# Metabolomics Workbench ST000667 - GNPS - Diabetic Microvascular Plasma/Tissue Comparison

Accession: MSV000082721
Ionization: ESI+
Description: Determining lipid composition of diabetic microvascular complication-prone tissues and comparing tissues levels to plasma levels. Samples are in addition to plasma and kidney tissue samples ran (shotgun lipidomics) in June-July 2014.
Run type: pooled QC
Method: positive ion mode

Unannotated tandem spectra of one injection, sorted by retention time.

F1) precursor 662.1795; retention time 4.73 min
mass: [125.000, 135.064, 184.073, 197.077, 326.969, 388.977, 400.986, 406.984, 415.045, 462.999, 477.052, 489.051, 539.064, 551.061, 555.101, 567.103, 627.147, 662.173]
height: [4.2, 13.6, 100.0, 7.4, 10.6, 5.6, 45.4, 4.2, 5.3, 13.1, 58.0, 30.5, 42.1, 18.4, 48.7, 13.3, 5.1, 32.1]

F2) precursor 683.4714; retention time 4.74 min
mass: [336.180, 454.123, 455.133, 500.436, 509.182, 510.188, 511.191, 566.252, 567.251, 621.307, 622.311, 623.313, 624.429]
height: [4.7, 4.5, 5.2, 5.0, 4.1, 19.8, 25.8, 10.0, 27.7, 4.3, 20.9, 100.0, 4.2]

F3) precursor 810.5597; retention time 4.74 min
mass: [128.950, 184.073, 190.160, 338.339, 417.159, 616.174, 621.311, 621.476, 623.310, 638.334, 643.289, 792.554, 792.592, 810.554]
height: [7.1, 17.6, 16.9, 12.7, 4.2, 100.0, 14.6, 9.5, 5.2, 5.2, 8.8, 25.9, 7.8, 72.9]

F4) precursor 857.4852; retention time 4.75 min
mass: [195.035, 237.083, 797.427, 857.483]
height: [21.0, 100.0, 11.4, 5.9]

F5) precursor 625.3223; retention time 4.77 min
mass: [224.056, 225.058, 237.086, 272.210, 281.117, 338.205, 453.115, 455.125, 456.126, 509.180, 512.194, 513.197, 565.246, 568.259, 569.256, 590.199, 608.156, 625.319]
height: [2.2, 2.0, 2.5, 3.0, 3.0, 2.3, 2.7, 4.9, 7.6, 10.8, 13.0, 21.4, 22.1, 5.4, 13.2, 1.9, 2.0, 100.0]

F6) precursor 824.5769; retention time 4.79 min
mass: [184.073, 704.302, 722.314, 806.566, 824.574]
height: [23.9, 6.8, 5.4, 100.0, 75.5]

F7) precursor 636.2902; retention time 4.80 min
mass: [337.159, 619.295, 619.319, 621.306, 621.338]
height: [4.3, 48.7, 23.5, 100.0, 23.5]

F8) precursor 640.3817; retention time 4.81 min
mass: [280.118, 336.181, 454.127, 455.129, 509.184, 510.188, 511.192, 566.251, 567.253, 622.312, 623.314]
height: [4.5, 5.2, 6.7, 7.6, 4.1, 20.0, 29.7, 10.5, 29.4, 13.8, 100.0]

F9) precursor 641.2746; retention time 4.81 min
mass: [455.129, 510.187, 511.191, 512.193, 567.252, 568.256, 623.316, 624.319]
height: [4.9, 4.3, 15.3, 16.3, 7.7, 15.6, 22.2, 100.0]

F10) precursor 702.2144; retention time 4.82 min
mass: [207.032, 223.063, 266.999, 281.051, 285.010, 297.083, 299.062, 315.093, 341.018, 355.070, 359.028, 371.101, 429.089, 445.120, 519.138, 667.176, 685.185, 702.211]
height: [7.0, 36.3, 19.9, 34.2, 6.9, 25.4, 8.3, 7.1, 46.2, 92.1, 12.1, 100.0, 90.8, 69.4, 8.8, 26.0, 5.7, 47.1]

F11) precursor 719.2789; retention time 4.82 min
mass: [184.073, 207.027, 223.063, 225.039, 266.997, 281.050, 285.010, 341.018, 343.098, 355.071, 367.099, 371.092, 429.108, 465.344, 659.288, 677.269, 717.269, 719.276]
height: [8.7, 0.9, 1.1, 0.8, 1.0, 2.2, 1.6, 1.2, 1.1, 4.7, 1.9, 0.8, 1.7, 0.9, 1.3, 2.6, 0.8, 100.0]

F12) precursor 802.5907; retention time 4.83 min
mass: [184.072, 644.292, 784.584, 802.592]
height: [20.7, 13.4, 100.0, 41.7]

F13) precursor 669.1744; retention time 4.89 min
mass: [59.060, 73.048, 267.008, 342.017, 356.061, 357.067, 371.097, 430.091, 431.089, 548.887, 621.320, 628.332]
height: [7.7, 4.3, 32.8, 51.0, 18.9, 28.4, 29.0, 31.2, 99.0, 23.5, 100.0, 12.6]

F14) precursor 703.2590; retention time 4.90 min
mass: [223.063, 224.064, 266.998, 281.051, 282.052, 297.082, 298.083, 341.018, 342.018, 355.070, 356.071, 371.102, 372.103, 429.088, 430.090, 445.120, 446.120, 668.175]
height: [29.8, 14.4, 17.8, 28.6, 20.9, 17.7, 14.0, 36.1, 37.3, 89.5, 100.0, 81.4, 96.2, 47.3, 80.7, 45.0, 80.9, 39.7]

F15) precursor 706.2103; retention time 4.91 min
mass: [343.016, 356.071, 357.068, 358.069, 359.064, 371.101, 372.101, 373.100, 374.099, 375.098, 431.087, 432.087, 433.085, 447.118, 448.118, 449.115, 671.170, 706.210]
height: [9.6, 8.7, 24.2, 12.3, 13.6, 7.0, 7.7, 22.0, 11.6, 11.3, 15.2, 8.5, 11.3, 14.4, 7.5, 13.7, 13.8, 100.0]

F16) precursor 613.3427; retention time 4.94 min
mass: [116.968, 195.036, 613.343]
height: [9.2, 100.0, 22.6]

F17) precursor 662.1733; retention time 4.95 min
mass: [135.062, 197.073, 326.966, 388.984, 400.984, 418.995, 421.049, 463.001, 465.054, 477.055, 489.060, 539.068, 551.074, 555.100, 567.096, 621.215, 645.213, 662.173]
height: [24.9, 8.3, 10.9, 6.4, 100.0, 13.7, 7.1, 10.9, 7.2, 54.2, 58.2, 36.1, 28.7, 39.7, 20.9, 7.5, 6.1, 58.6]

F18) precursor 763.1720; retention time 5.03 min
mass: [59.064, 355.069, 356.074, 371.099, 401.973, 401.995, 430.088, 432.070, 475.003, 489.066, 490.066, 506.078, 550.015, 659.014, 712.114, 728.150, 746.153, 763.182]
height: [11.6, 35.4, 27.2, 17.7, 8.2, 18.5, 22.1, 11.5, 8.0, 8.1, 29.9, 9.2, 12.0, 7.9, 9.8, 81.9, 20.1, 100.0]

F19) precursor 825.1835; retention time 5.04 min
mass: [59.063, 184.073, 630.989, 641.505, 765.501, 806.572, 807.574, 825.183]
height: [11.0, 32.2, 7.0, 11.5, 19.1, 100.0, 24.4, 86.3]

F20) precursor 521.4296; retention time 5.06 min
mass: [59.063, 195.038, 229.012, 305.029, 335.114, 335.178, 340.904, 367.342, 417.159, 417.183, 431.371, 445.382, 503.326, 504.319, 521.428]
height: [29.1, 6.6, 2.2, 1.9, 1.3, 3.8, 4.5, 1.4, 30.2, 2.7, 3.0, 2.3, 2.4, 3.3, 100.0]

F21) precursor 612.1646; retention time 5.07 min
mass: [207.032, 223.064, 266.999, 281.050, 297.083, 299.063, 355.070, 371.100, 373.081, 400.985, 505.090, 595.120, 595.139, 612.165]
height: [10.8, 27.0, 11.5, 83.4, 47.0, 29.9, 100.0, 43.9, 9.3, 7.2, 7.0, 5.7, 11.3, 81.5]

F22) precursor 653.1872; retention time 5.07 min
mass: [59.063, 184.073, 458.412, 514.453, 593.354, 608.473, 616.189, 630.452, 635.501, 636.318, 638.439, 653.189]
height: [58.5, 20.3, 65.2, 13.5, 17.5, 44.2, 13.3, 97.5, 13.5, 22.6, 13.6, 100.0]

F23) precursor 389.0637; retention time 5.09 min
mass: [116.967, 195.035, 371.055, 389.065]
height: [28.7, 100.0, 21.5, 7.3]

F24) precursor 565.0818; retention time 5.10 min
mass: [195.036, 310.996, 329.009, 371.055, 565.083]
height: [27.4, 5.2, 12.8, 100.0, 10.3]

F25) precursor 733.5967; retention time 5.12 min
mass: [184.073, 675.541, 733.592]
height: [32.6, 100.0, 12.3]

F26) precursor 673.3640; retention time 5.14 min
mass: [59.067, 119.085, 223.064, 240.235, 415.036, 416.030, 416.047, 433.044, 497.272, 522.385, 566.047, 637.110, 638.084, 638.105, 656.370, 673.366]
height: [4.6, 3.3, 27.1, 9.4, 47.5, 6.2, 3.1, 3.1, 13.5, 10.4, 10.8, 15.3, 7.4, 7.6, 34.8, 100.0]

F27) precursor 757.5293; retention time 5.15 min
mass: [514.463, 546.512, 638.449, 697.523, 757.539]
height: [4.2, 4.6, 14.1, 100.0, 16.2]

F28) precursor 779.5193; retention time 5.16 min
mass: [184.072, 514.459, 617.171, 638.455, 697.524, 717.502, 719.282]
height: [14.1, 10.2, 8.3, 24.7, 100.0, 6.2, 8.1]

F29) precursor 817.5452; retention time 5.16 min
mass: [163.113, 179.107, 184.073, 219.175, 364.188, 470.229, 526.292, 576.274, 582.358, 632.333, 638.451, 688.394, 713.497, 731.519, 744.455, 757.532, 800.526, 817.546]
height: [6.2, 3.4, 2.1, 18.9, 3.0, 8.3, 11.6, 6.5, 2.9, 13.6, 2.1, 47.7, 2.5, 2.1, 19.7, 2.4, 13.9, 100.0]

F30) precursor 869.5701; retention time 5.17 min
mass: [184.073, 617.178, 675.408, 675.542, 697.532, 869.567]
height: [22.4, 4.4, 6.0, 100.0, 4.4, 24.1]

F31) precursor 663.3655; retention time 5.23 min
mass: [59.062, 135.062, 326.968, 400.987, 401.984, 465.048, 466.051, 477.053, 478.054, 482.081, 489.054, 490.054, 539.074, 540.068, 552.069, 556.098, 568.104, 663.368]
height: [10.6, 14.1, 7.3, 22.0, 41.1, 9.1, 21.0, 12.8, 42.7, 14.8, 9.3, 29.7, 7.3, 26.0, 12.5, 39.9, 14.3, 100.0]

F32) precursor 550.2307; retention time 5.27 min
mass: [133.066, 147.081, 149.052, 161.097, 163.113, 178.125, 221.082, 266.986, 267.037, 281.053, 283.062, 297.083, 355.066, 369.116, 369.138, 373.117, 533.195, 550.230]
height: [7.8, 18.4, 5.2, 97.2, 7.6, 7.9, 7.5, 10.6, 26.7, 22.9, 9.9, 7.3, 34.5, 19.5, 6.5, 4.9, 15.6, 100.0]

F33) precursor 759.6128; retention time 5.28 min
mass: [184.073, 701.557, 759.611]
height: [31.5, 100.0, 12.8]

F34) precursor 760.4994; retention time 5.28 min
mass: [184.073, 701.557, 702.560]
height: [24.8, 13.0, 100.0]

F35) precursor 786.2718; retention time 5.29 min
mass: [135.062, 197.080, 462.944, 463.001, 524.977, 529.166, 539.029, 601.025, 603.195, 612.044, 613.032, 664.465, 675.046, 691.078, 725.534, 751.229, 767.592, 786.273]
height: [19.5, 12.6, 13.3, 12.0, 28.6, 38.6, 11.9, 33.7, 18.0, 20.0, 74.3, 15.0, 21.2, 13.1, 15.9, 100.0, 15.1, 32.6]

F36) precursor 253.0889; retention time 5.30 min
mass: [59.063, 116.968, 134.979, 195.036, 253.091]
height: [34.6, 72.5, 5.9, 100.0, 11.7]

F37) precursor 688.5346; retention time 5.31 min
mass: [163.108, 184.073, 185.076, 219.168, 236.239, 474.997, 508.463, 508.490, 577.064, 579.117, 653.124, 653.151, 670.496, 670.535, 670.554, 671.435, 671.458, 688.541]
height: [3.8, 30.8, 6.0, 4.4, 15.8, 4.8, 9.9, 3.3, 3.5, 3.5, 7.5, 5.6, 5.7, 28.0, 3.8, 5.7, 15.2, 100.0]

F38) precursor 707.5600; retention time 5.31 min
mass: [184.072, 186.074, 494.493, 500.486, 518.491, 524.499, 648.492, 648.548, 707.566]
height: [2.1, 1.5, 3.2, 2.5, 1.2, 13.5, 24.8, 1.4, 100.0]

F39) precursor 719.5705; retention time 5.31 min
mass: [184.073, 219.175, 496.286, 702.445, 719.570]
height: [44.3, 14.2, 2.0, 21.2, 100.0]

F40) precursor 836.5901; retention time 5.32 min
mass: [184.072, 776.487, 778.536, 836.592]
height: [16.1, 8.6, 100.0, 24.2]

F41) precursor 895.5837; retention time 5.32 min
mass: [184.073, 701.559, 895.585]
height: [19.9, 100.0, 24.4]

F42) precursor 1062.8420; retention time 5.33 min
mass: [540.474, 664.470, 699.559, 701.555, 723.540, 724.542, 898.560, 1002.541]
height: [12.6, 10.5, 4.8, 42.7, 100.0, 9.8, 5.4, 21.5]

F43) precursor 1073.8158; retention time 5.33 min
mass: [587.199, 664.465, 707.561, 723.543, 724.539, 1073.811]
height: [4.7, 7.5, 8.5, 100.0, 5.4, 49.6]

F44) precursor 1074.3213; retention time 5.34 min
mass: [540.476, 664.476, 707.585, 723.540, 724.516, 724.548, 994.496, 1046.024, 1053.491, 1074.328]
height: [14.5, 25.8, 9.3, 100.0, 6.3, 23.1, 5.5, 4.2, 4.2, 34.0]

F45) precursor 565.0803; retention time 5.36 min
mass: [195.035, 310.996, 329.007, 371.055, 565.080]
height: [25.4, 5.0, 14.2, 100.0, 11.5]

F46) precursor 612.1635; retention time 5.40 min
mass: [207.032, 223.064, 225.043, 266.999, 281.052, 297.083, 299.062, 355.070, 371.100, 373.081, 595.137, 612.164]
height: [11.8, 33.4, 5.2, 6.6, 88.2, 61.3, 28.2, 100.0, 6.8, 9.5, 24.7, 58.1]

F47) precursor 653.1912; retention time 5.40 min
mass: [59.063, 119.086, 131.087, 229.110, 533.352, 548.930, 585.182, 621.325, 621.350, 653.189]
height: [29.3, 2.6, 1.4, 1.8, 2.7, 2.8, 20.7, 4.1, 2.2, 100.0]

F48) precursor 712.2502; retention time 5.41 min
mass: [59.062, 281.049, 341.017, 372.383, 415.039, 503.105, 528.468, 529.474, 652.462, 652.483, 653.477, 661.182, 661.198, 677.214, 695.212, 695.243, 700.538, 712.251]
height: [11.4, 14.9, 5.3, 4.3, 10.9, 34.9, 12.5, 8.7, 4.4, 7.7, 4.7, 4.9, 8.6, 100.0, 18.8, 12.7, 4.2, 89.1]

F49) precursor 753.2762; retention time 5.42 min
mass: [59.063, 184.068, 184.079, 195.029, 195.039, 388.355, 417.156, 652.465, 665.462, 685.254, 685.285, 702.569, 711.536, 711.564, 724.541, 726.517, 753.267]
height: [22.6, 6.4, 8.6, 2.2, 12.8, 14.0, 4.8, 8.1, 4.1, 35.1, 37.2, 4.2, 8.4, 12.6, 8.5, 12.8, 100.0]

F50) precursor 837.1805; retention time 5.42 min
mass: [59.063, 184.075, 281.056, 355.070, 356.061, 372.103, 432.063, 563.061, 580.105, 638.073, 643.329, 643.352, 778.513, 778.543, 779.529, 802.165, 802.533, 805.999]
height: [15.3, 17.2, 11.8, 21.6, 15.8, 22.4, 11.9, 16.7, 31.9, 13.4, 31.3, 12.1, 29.9, 100.0, 25.9, 35.0, 19.3, 15.0]

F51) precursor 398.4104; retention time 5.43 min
mass: [59.064, 270.289, 278.037, 296.034, 340.343, 340.357, 381.336, 398.409]
height: [100.0, 8.3, 5.6, 11.6, 17.1, 49.0, 16.4, 66.1]

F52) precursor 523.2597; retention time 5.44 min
mass: [59.052, 77.044, 107.047, 107.057, 108.089, 115.053, 128.053, 131.047, 131.086, 144.053, 159.023, 159.081, 215.089, 253.124, 296.300, 333.044, 358.260, 523.261]
height: [1.7, 1.3, 5.4, 1.5, 2.0, 2.9, 1.6, 1.7, 2.2, 2.6, 3.7, 31.6, 6.8, 4.6, 9.2, 2.7, 2.8, 100.0]

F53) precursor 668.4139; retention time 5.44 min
mass: [159.080, 231.078, 253.121, 309.189, 539.248, 595.314, 651.377, 668.412]
height: [9.5, 5.0, 7.0, 4.3, 10.7, 35.5, 100.0, 16.4]

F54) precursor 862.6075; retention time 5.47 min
mass: [184.072, 804.551, 862.605]
height: [13.2, 100.0, 20.6]

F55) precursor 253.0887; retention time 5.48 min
mass: [59.063, 116.968, 134.978, 195.036, 253.088]
height: [36.1, 71.8, 5.9, 100.0, 10.5]

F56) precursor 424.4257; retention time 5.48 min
mass: [59.062, 89.061, 162.946, 222.017, 239.149, 250.253, 355.250, 364.256, 373.261, 407.339, 407.400, 424.421]
height: [37.0, 4.0, 9.8, 7.1, 9.9, 12.9, 32.6, 100.0, 11.0, 10.9, 7.0, 29.2]

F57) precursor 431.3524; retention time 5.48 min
mass: [85.105, 116.968, 137.059, 151.074, 165.095, 167.070, 189.128, 191.106, 195.035, 207.104, 235.136, 237.082, 403.354, 413.347, 431.353]
height: [2.2, 7.2, 2.2, 3.8, 2.3, 12.3, 2.5, 2.4, 26.4, 4.7, 2.2, 47.8, 4.4, 3.3, 100.0]

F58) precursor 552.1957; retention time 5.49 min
mass: [59.063, 207.033, 221.087, 223.059, 250.974, 267.000, 281.051, 285.008, 297.084, 299.060, 341.019, 355.069, 359.019, 371.102, 429.087, 445.120, 552.190]
height: [5.5, 8.6, 14.0, 9.8, 4.7, 21.4, 43.1, 16.6, 12.6, 13.9, 17.2, 100.0, 14.1, 55.8, 20.4, 42.9, 35.9]

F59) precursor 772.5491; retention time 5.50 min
mass: [184.072, 529.478, 652.452, 653.452, 653.476, 711.549, 712.542, 737.237, 752.526, 772.547]
height: [14.4, 3.9, 1.6, 1.9, 4.9, 4.1, 29.5, 1.7, 1.4, 100.0]

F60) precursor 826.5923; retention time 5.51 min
mass: [184.073, 643.466, 767.462, 768.547, 808.585]
height: [27.6, 47.5, 45.9, 4.0, 100.0]

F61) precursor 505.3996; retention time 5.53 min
mass: [59.063, 470.362, 505.400]
height: [83.2, 20.3, 100.0]

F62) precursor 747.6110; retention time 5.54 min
mass: [184.073, 689.554, 729.600, 730.536, 741.548, 747.601]
height: [58.3, 78.0, 4.8, 8.5, 3.6, 100.0]

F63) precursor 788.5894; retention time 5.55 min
mass: [184.073, 730.537, 788.587]
height: [15.0, 100.0, 16.2]

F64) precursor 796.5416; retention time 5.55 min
mass: [184.070, 400.990, 534.969, 534.992, 613.480, 613.500, 623.033, 685.044, 701.062, 714.501, 730.527, 736.510, 736.549, 737.470, 737.560, 738.554, 761.110, 796.543]
height: [3.5, 2.0, 12.3, 1.9, 5.4, 1.8, 11.1, 2.6, 3.4, 1.5, 7.3, 1.8, 10.4, 17.4, 1.2, 1.6, 1.2, 100.0]

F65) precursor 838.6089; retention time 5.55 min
mass: [184.074, 780.552, 820.607, 838.612]
height: [11.9, 100.0, 4.4, 29.6]

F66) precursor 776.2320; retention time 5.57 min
mass: [223.064, 266.999, 281.051, 285.010, 297.083, 299.062, 341.018, 355.070, 359.029, 371.101, 389.112, 415.037, 429.088, 445.120, 503.107, 519.139, 741.194, 776.230]
height: [26.0, 16.2, 43.6, 6.6, 27.9, 15.3, 34.6, 68.9, 12.0, 100.0, 11.4, 13.1, 70.8, 64.0, 49.5, 21.8, 36.8, 46.0]

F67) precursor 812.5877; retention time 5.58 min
mass: [184.072, 754.534, 794.604]
height: [17.4, 100.0, 6.7]

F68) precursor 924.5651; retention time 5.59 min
mass: [184.074, 730.538, 924.565]
height: [10.7, 100.0, 29.3]

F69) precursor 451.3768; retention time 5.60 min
mass: [71.086, 151.074, 163.081, 165.089, 177.090, 191.107, 205.122, 219.139, 247.169, 251.161, 265.175, 279.195, 321.241, 335.259, 373.300, 391.317, 409.333, 451.375]
height: [7.6, 18.4, 9.4, 30.5, 19.3, 12.5, 9.4, 11.2, 7.9, 18.4, 9.6, 16.8, 23.5, 33.2, 8.8, 22.9, 72.9, 100.0]

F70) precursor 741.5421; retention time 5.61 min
mass: [184.075, 221.077, 281.050, 281.104, 326.962, 341.018, 355.067, 359.037, 415.034, 429.089, 503.103, 558.481, 599.497, 682.475, 723.506, 723.564, 730.516, 741.550]
height: [3.1, 2.3, 14.3, 1.2, 2.8, 7.8, 5.4, 1.6, 3.9, 9.5, 15.4, 16.6, 1.2, 23.5, 1.1, 2.0, 3.9, 100.0]

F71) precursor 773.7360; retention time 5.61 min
mass: [184.072, 185.073, 297.243, 559.503, 715.571, 743.545]
height: [56.6, 5.3, 4.5, 6.1, 100.0, 9.4]

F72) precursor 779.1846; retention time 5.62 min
mass: [281.051, 343.015, 355.069, 356.070, 357.068, 358.067, 371.100, 372.101, 373.099, 374.099, 430.089, 431.087, 432.086, 446.120, 447.118, 448.118, 506.104, 744.192]
height: [36.1, 31.9, 68.8, 84.6, 89.1, 57.3, 68.3, 91.8, 90.8, 60.6, 41.0, 40.7, 46.1, 46.6, 52.7, 54.5, 45.3, 100.0]

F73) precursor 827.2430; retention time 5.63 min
mass: [69.046, 184.073, 643.477, 644.460, 767.453, 767.514, 768.459, 808.581, 809.553, 809.590, 827.239]
height: [15.0, 28.0, 5.3, 3.6, 8.1, 2.7, 4.7, 61.8, 3.2, 19.4, 100.0]

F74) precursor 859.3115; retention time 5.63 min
mass: [100.113, 353.032, 522.979, 534.968, 535.971, 596.980, 597.981, 598.011, 623.517, 674.057, 685.033, 685.064, 686.053, 752.096, 799.163, 827.980, 842.158, 859.313]
height: [15.3, 5.5, 5.6, 21.2, 30.7, 7.6, 27.7, 8.3, 9.5, 11.2, 8.5, 11.9, 74.9, 10.6, 42.0, 6.3, 6.4, 100.0]
